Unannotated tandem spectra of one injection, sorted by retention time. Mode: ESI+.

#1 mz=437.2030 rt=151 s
136.076(999) 203.101(442) 365.179(283) 207.109(279) 213.124(222) 156.081(205) 146.066(194) 200.139(144) 298.058(134) 204.102(132) 140.148(128) 162.090(125) 325.117(123) 124.085(121) 281.120(120) 225.060(118) 148.027(114) 221.096(114) 142.115(113) 147.061(113) 235.115(113) 130.055(111) 190.086(111) 203.138(111) 286.063(111) 116.076(108) 125.097(106) 132.083(106) 159.091(106) 145.088(104) 208.069(104) 233.087(97) 218.080(95) 323.209(95) 188.070(92) 257.074(92)

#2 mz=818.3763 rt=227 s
244.131(999) 774.383(986) 245.130(818) 244.165(515) 775.391(437) 818.381(435) 270.182(413) 440.255(316) 344.182(305) 489.297(305) 488.287(292) 384.157(283) 229.151(266) 776.384(260) 456.313(236) 775.442(231) 441.256(223) 277.107(218) 314.174(218) 727.231(218) 407.198(212) 287.111(201) 312.194(197) 341.185(197) 428.217(190) 629.236(188) 343.205(184) 398.198(173) 367.233(169) 697.281(169) 293.162(164) 334.180(164) 437.240(162) 241.084(160) 259.094(160) 197.132(158)

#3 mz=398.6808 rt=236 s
326.144(999) 349.149(682) 398.679(603) 327.155(374) 285.125(345) 110.072(319) 275.129(251) 389.673(241) 217.135(223) 236.101(217) 361.386(192) 317.134(184) 391.295(178) 208.089(168) 341.150(165) 286.113(159) 328.134(157) 333.163(157) 142.018(155) 336.145(155) 116.070(145) 193.083(145) 271.123(145) 273.079(145) 340.650(145) 84.044(143) 284.733(143) 342.148(143) 123.042(141) 262.120(141) 289.121(141) 129.106(139) 222.099(139) 340.155(139) 253.112(137)

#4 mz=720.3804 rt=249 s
360.192(999) 263.139(314) 361.194(285) 230.114(113) 213.153(110) 234.138(101) 241.157(98) 229.153(97) 244.132(89) 362.193(84) 297.180(81) 195.111(80) 215.096(62) 216.120(55) 365.152(54) 264.138(54) 464.284(54) 600.324(54) 326.206(50) 490.248(49) 126.055(48) 265.140(47) 296.153(47) 344.197(46) 120.075(44) 299.140(44) 663.269(44) 114.093(44) 285.153(44) 341.227(44) 552.287(44) 207.164(43) 297.235(43) 346.147(43) 411.212(43) 490.173(43)

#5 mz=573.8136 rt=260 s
474.743(999) 199.142(804) 229.154(490) 245.111(439) 171.148(368) 384.237(368) 230.113(356) 475.249(297) 230.156(283) 252.136(275) 195.115(256) 425.207(241) 197.093(231) 383.225(229) 233.166(214) 344.199(214) 216.150(210) 337.224(192) 476.264(180) 231.118(178) 343.198(178) 149.015(175) 425.725(175) 466.257(171) 571.755(171) 120.077(168) 464.250(168) 329.165(166) 342.182(163) 113.015(161) 229.128(161) 376.219(161) 386.231(161) 209.097(158) 473.163(158) 486.264(158)

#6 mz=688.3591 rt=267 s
230.111(999) 469.253(183) 595.327(158) 662.346(140) 550.592(139) 337.222(137) 686.322(131) 301.155(126) 183.147(124) 365.218(124) 323.163(118) 116.075(113) 357.213(111) 233.169(109) 392.215(109) 490.138(108) 270.168(106) 413.234(106) 244.141(103) 556.148(103) 125.046(101) 129.118(101) 317.187(101) 251.101(100) 511.180(98) 644.204(98) 594.852(96) 114.087(95) 207.118(95) 399.203(95) 541.242(95) 384.194(93) 526.768(93) 683.448(93) 213.161(91) 376.223(91)

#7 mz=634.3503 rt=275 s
360.191(999) 263.137(472) 361.198(275) 223.141(267) 229.155(213) 197.133(167) 230.116(162) 154.128(154) 84.045(152) 152.820(150) 257.148(150) 339.423(147) 368.285(147) 298.175(145) 395.265(143) 470.263(139) 139.084(137) 266.875(135) 528.627(135) 442.262(134) 552.754(134) 468.315(130) 473.254(130) 441.283(126) 362.197(122) 496.585(120) 296.198(119) 340.221(119) 496.208(119) 497.302(119) 547.281(119) 168.085(117) 423.231(117) 567.310(117) 155.087(115) 544.466(115)

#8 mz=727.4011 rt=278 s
360.193(999) 361.192(402) 263.136(327) 225.159(146) 461.170(121) 629.444(119) 195.132(118) 197.165(116) 197.142(115) 115.089(113) 609.844(112) 212.051(105) 383.309(105) 213.870(102) 97.864(101) 300.941(101) 514.579(101) 426.274(99) 308.167(98) 110.067(96) 678.291(96) 267.150(95) 425.937(95) 589.264(93) 49.921(92) 362.153(90) 439.296(90) 524.679(90) 368.216(88) 461.016(88) 643.345(88) 309.753(87) 337.093(87) 339.184(87) 441.257(87) 117.036(85)

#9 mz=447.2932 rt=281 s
447.292(999) 298.041(162) 318.009(137) 291.030(129) 384.170(129) 273.922(124) 312.077(124) 276.078(122) 238.079(116) 273.094(114) 284.991(110) 130.068(108) 131.002(108) 229.164(108) 339.708(108) 302.070(107) 327.001(103) 223.111(101) 123.095(99) 208.233(99) 214.251(99) 358.030(99) 297.039(97) 328.009(95) 387.024(95) 434.717(95) 315.168(93) 217.048(91) 420.111(91) 436.929(89) 268.175(88) 291.003(88) 292.041(88) 302.166(88) 233.199(86) 288.003(86)

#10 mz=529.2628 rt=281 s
255.114(999) 227.116(717) 283.107(567) 229.154(450) 256.114(241) 381.273(135) 284.109(131) 430.195(131) 227.155(129) 228.122(128) 255.148(128) 425.196(120) 164.984(118) 200.109(118) 359.940(118) 365.042(118) 385.313(117) 412.179(117) 185.117(115) 151.016(113) 364.013(113) 249.033(111) 230.161(109) 269.146(109) 339.224(109) 130.063(108) 183.083(108) 257.983(104) 436.011(102) 436.231(102) 498.202(102) 321.071(100) 334.165(100) 439.155(100) 485.321(100) 155.081(97)

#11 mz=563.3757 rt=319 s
563.378(999) 290.034(119) 130.997(103) 240.135(99) 287.076(97) 359.066(97) 336.411(94) 375.100(91) 410.885(91) 123.115(89) 228.981(89) 323.678(86) 430.855(86) 291.156(83) 259.150(75) 382.839(73) 519.008(73) 342.267(72) 448.015(70) 149.008(68) 350.175(68) 375.061(68) 345.012(67) 345.153(67) 184.013(65) 340.133(65) 397.969(65) 408.174(65) 471.046(65) 359.910(64) 395.166(60) 460.207(60) 499.268(59) 208.956(57) 220.178(57) 470.162(57)

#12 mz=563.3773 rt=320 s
563.374(999) 380.940(91) 273.071(90) 316.140(90) 114.897(86) 289.868(86) 224.053(83) 402.957(82) 118.090(79) 294.305(77) 320.919(77) 271.077(76) 333.243(76) 416.059(76) 444.123(75) 394.080(73) 308.978(72) 256.052(70) 277.150(69) 269.000(66) 355.155(66) 229.050(65) 419.135(65) 341.142(64) 133.949(61) 390.886(61) 224.938(59) 287.123(58) 319.105(58) 478.197(58) 292.919(57) 337.035(57) 167.023(55) 242.142(55) 379.115(55) 231.164(54)

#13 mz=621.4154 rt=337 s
621.417(999) 266.946(145) 103.078(143) 344.119(139) 478.010(135) 137.068(133) 91.028(131) 190.122(129) 123.118(121) 285.183(121) 256.046(119) 263.182(119) 131.000(113) 188.012(111) 292.926(109) 475.991(109) 297.006(107) 335.104(107) 436.944(105) 218.194(103) 477.979(101) 331.214(97) 172.838(95) 296.115(95) 331.960(95) 343.025(95) 377.251(95) 476.060(93) 276.167(91) 375.200(91) 591.168(91) 176.144(89) 400.272(89) 411.990(89) 619.416(89) 403.061(83)

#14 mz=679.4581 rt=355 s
679.456(999) 513.096(106) 234.184(100) 234.997(93) 482.911(88) 154.997(86) 538.494(84) 541.108(78) 659.000(78) 459.899(74) 228.175(72) 446.253(72) 538.120(72) 258.990(71) 604.055(71) 119.092(70) 315.173(70) 400.256(70) 588.826(70) 238.987(68) 328.816(68) 470.865(68) 524.976(67) 662.198(67) 588.917(65) 621.842(65) 261.138(64) 304.087(64) 567.011(64) 149.019(63) 337.086(63) 188.033(60) 339.188(60) 344.189(60) 624.358(60) 461.973(59)

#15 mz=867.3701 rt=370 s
453.166(999) 454.171(434) 455.169(151) 456.163(71) 453.241(59) 437.193(45) 406.396(33) 438.214(33) 477.539(32) 405.318(31) 243.256(30) 678.752(29) 251.126(28) 390.877(28) 627.002(26) 216.026(25) 775.155(25) 452.199(25) 455.085(25) 804.157(25) 67.975(24) 267.882(24) 455.374(23) 457.166(23) 591.762(23) 606.975(23) 662.873(23) 666.117(23) 797.025(23) 356.437(22) 718.961(22) 757.009(22) 150.131(21) 422.330(21) 453.018(21) 622.997(21)

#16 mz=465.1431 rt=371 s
121.028(999) 345.123(269) 346.083(230) 346.107(196) 224.943(173) 448.126(146) 266.021(125) 220.995(123) 463.299(118) 105.030(116) 297.221(116) 342.244(114) 121.103(112) 147.049(112) 342.104(107) 450.120(105) 390.119(102) 176.064(98) 320.958(98) 339.213(96) 93.032(94) 96.077(94) 296.964(94) 331.094(94) 463.341(94) 334.947(93) 392.144(93) 432.209(89) 115.040(87) 122.030(87) 278.949(85) 287.173(85) 287.341(85) 299.119(85) 327.086(85) 149.056(84)

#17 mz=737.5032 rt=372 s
737.505(999) 437.188(331) 495.446(106) 670.043(103) 619.380(102) 590.829(94) 553.314(91) 664.051(83) 226.966(82) 621.029(80) 673.392(80) 117.092(76) 130.997(76) 149.008(76) 260.948(76) 415.965(76) 660.583(76) 662.132(76) 735.489(76) 699.285(74) 674.006(71) 367.126(68) 544.173(68) 563.112(68) 672.180(68) 326.969(67) 438.209(67) 612.975(67) 635.058(65) 691.009(65) 645.061(64) 175.134(62) 443.900(62) 452.985(62) 323.309(61) 407.928(61)

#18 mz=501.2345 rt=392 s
335.154(999) 353.164(821) 317.141(377) 409.191(348) 410.191(202) 353.209(180) 223.087(153) 243.899(151) 246.751(151) 336.155(149) 182.020(142) 351.001(140) 179.087(138) 334.696(136) 108.041(129) 461.170(127) 413.039(125) 240.089(123) 408.467(123) 303.038(120) 323.095(120) 411.195(118) 87.046(116) 474.300(116) 318.136(114) 350.148(114) 354.171(112) 353.276(107) 375.122(107) 315.214(105) 475.207(105) 229.194(101) 318.150(101) 337.060(101) 372.171(99) 207.052(96)

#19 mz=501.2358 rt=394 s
353.161(999) 335.150(969) 409.191(871) 410.193(365) 354.164(232) 336.154(182) 317.143(145) 359.137(143) 279.032(141) 412.192(141) 479.196(139) 98.972(132) 288.050(132) 465.092(130) 351.284(128) 326.118(122) 387.196(119) 305.840(117) 349.197(117) 342.053(115) 376.189(113) 222.093(111) 276.749(111) 270.014(109) 270.181(109) 328.286(109) 113.992(106) 213.068(106) 323.170(106) 499.343(106) 278.116(104) 425.236(104) 147.126(102) 225.146(100) 338.160(100) 411.172(100)

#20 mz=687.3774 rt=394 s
409.190(999) 353.167(306) 335.152(290) 410.198(271) 411.193(194) 595.329(124) 266.855(117) 628.178(101) 685.406(98) 393.007(96) 428.979(95) 357.334(86) 345.128(84) 409.081(84) 127.140(83) 363.160(83) 317.139(81) 464.515(77) 684.284(77) 266.991(75) 323.152(75) 336.152(75) 559.278(75) 252.179(72) 305.145(72) 521.215(72) 354.166(71) 375.218(71) 594.047(71) 315.024(65) 405.207(65) 651.235(62) 250.931(61) 413.268(61) 549.468(61) 509.128(59)

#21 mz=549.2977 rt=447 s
379.167(999) 380.170(286) 233.113(144) 215.097(138) 184.980(127) 334.372(109) 96.051(107) 425.220(96) 177.108(95) 473.011(93) 381.195(89) 287.139(88) 121.066(86) 404.279(82) 549.294(79) 547.303(77) 149.022(75) 475.127(75) 233.154(74) 411.167(72) 248.202(71) 325.870(71) 247.210(70) 456.915(70) 413.096(67) 319.225(65) 191.022(64) 234.111(64) 253.748(64) 379.224(61) 104.988(59) 292.231(59) 381.168(57) 352.966(56) 383.929(54) 465.239(54)

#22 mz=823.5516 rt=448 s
527.315(999) 528.322(557) 549.302(158) 527.385(156) 312.204(142) 731.300(142) 357.204(140) 206.869(137) 151.006(135) 491.026(119) 514.267(116) 324.332(114) 205.080(112) 727.279(112) 133.069(109) 301.196(107) 422.044(107) 654.409(107) 545.342(105) 635.914(105) 279.238(102) 337.169(102) 341.208(102) 467.213(98) 663.303(98) 301.151(95) 685.434(93) 525.171(91) 639.011(91) 665.204(91) 821.454(88) 260.945(84) 319.215(84) 575.510(84) 494.570(82) 235.057(79)

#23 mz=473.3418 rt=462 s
473.344(999) 413.266(144) 155.082(141) 295.059(137) 278.140(122) 113.057(116) 202.055(116) 357.144(114) 317.138(111) 229.978(109) 197.090(107) 429.301(107) 364.177(103) 60.012(101) 471.258(99) 168.971(94) 230.883(90) 189.041(88) 213.073(88) 300.121(88) 389.265(88) 264.131(84) 346.917(75) 215.177(73) 399.211(73) 437.192(69) 224.938(66) 245.971(64) 467.214(64) 129.125(51) 397.993(49)

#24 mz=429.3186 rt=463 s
429.316(999) 350.800(165) 267.170(160) 390.949(158) 327.083(152) 109.106(142) 135.125(136) 176.062(114) 86.095(112) 136.122(110) 136.935(110) 241.023(110) 325.318(110) 417.378(106) 339.258(102) 241.125(100) 131.004(93) 261.132(93) 371.157(91) 121.099(89) 324.320(89) 245.149(87) 164.981(83) 374.230(83) 312.285(81) 285.136(79) 321.243(79) 319.205(77) 427.293(77) 251.139(75) 95.080(73) 311.292(73) 252.985(69) 393.196(67) 164.150(65) 296.180(63)

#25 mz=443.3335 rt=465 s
443.338(999) 283.263(244) 284.267(184) 165.089(149) 108.089(147) 329.195(130) 264.901(116) 440.002(116) 197.081(107) 129.102(105) 148.119(97) 148.943(97) 399.228(97) 231.089(91) 324.322(91) 441.271(87) 380.389(85) 166.097(83) 211.109(80) 251.994(80) 295.196(80) 331.113(80) 157.066(76) 190.847(76) 195.108(74) 299.117(74) 441.329(74) 257.087(72) 269.114(72) 325.232(70) 385.173(70) 235.025(64) 354.313(64) 115.119(62)

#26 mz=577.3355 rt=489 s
379.169(999) 233.108(315) 408.208(313) 149.018(267) 380.171(261) 104.991(198) 409.203(193) 407.202(178) 261.143(174) 220.146(165) 575.221(152) 108.087(150) 575.367(143) 575.419(143) 172.117(139) 111.054(132) 293.086(132) 377.228(130) 380.218(128) 358.110(126) 369.095(126) 160.969(113) 355.972(111) 134.022(109) 409.239(109) 415.893(102) 421.274(102) 524.312(98) 151.080(96) 381.239(93) 389.257(91) 522.184(91) 305.274(89) 483.226(87) 171.078(82) 227.129(82)

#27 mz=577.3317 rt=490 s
379.171(999) 407.203(461) 380.173(236) 104.993(191) 233.116(148) 215.096(142) 279.282(131) 378.863(131) 213.063(129) 373.147(129) 515.333(129) 423.235(126) 223.162(120) 149.018(112) 185.897(111) 342.944(107) 381.181(107) 411.055(107) 510.161(105) 575.410(105) 347.999(103) 577.329(101) 191.182(96) 530.338(96) 108.085(92) 164.936(92) 408.209(92) 205.084(90) 368.946(90) 157.099(88) 243.127(88) 291.227(84) 126.127(82) 176.065(82) 389.249(82) 505.310(81)

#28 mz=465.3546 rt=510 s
465.357(999) 353.232(184) 284.113(123) 184.958(109) 187.029(109) 174.013(104) 311.092(102) 354.227(90) 115.969(88) 353.269(88) 227.138(85) 353.008(85) 228.112(80) 240.135(80) 331.192(80) 300.796(78) 463.292(78) 168.932(73) 381.308(71) 463.158(71) 134.089(69) 283.169(66) 317.382(64) 328.314(64) 368.359(59) 360.306(55) 186.953(54) 312.085(54) 327.351(52) 312.296(48) 407.355(48) 186.980(47) 433.322(40)

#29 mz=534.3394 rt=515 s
534.342(999) 497.285(194) 478.297(152) 265.853(150) 422.212(147) 222.124(133) 251.158(131) 336.120(129) 369.122(124) 231.052(122) 478.269(122) 370.973(119) 201.769(115) 399.188(115) 467.370(115) 162.053(112) 335.213(110) 307.108(105) 272.172(103) 363.181(101) 389.238(101) 320.991(98) 423.221(96) 501.304(96) 251.055(94) 280.839(94) 527.463(91) 185.887(87) 234.087(87) 472.247(87) 459.312(84) 531.392(84) 364.181(80) 419.229(77) 473.371(77) 512.333(77)

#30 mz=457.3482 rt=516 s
457.353(999) 284.257(154) 162.152(150) 184.121(139) 286.063(133) 138.015(126) 203.147(126) 311.236(126) 285.805(124) 177.103(122) 300.232(122) 345.297(122) 201.964(111) 243.139(107) 324.956(101) 399.196(99) 287.039(96) 229.159(88) 299.206(88) 426.407(88) 313.274(86) 323.761(86) 455.202(86) 190.973(84) 455.337(75) 211.083(71) 419.143(66) 162.051(64) 455.295(60) 375.994(54)

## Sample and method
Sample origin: Pseudomonas aeruginosa
MS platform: maXis
Preparation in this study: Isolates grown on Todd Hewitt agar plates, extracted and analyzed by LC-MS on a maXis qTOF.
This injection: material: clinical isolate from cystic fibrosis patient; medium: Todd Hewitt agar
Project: CF Strains Todd Hewitt Agar
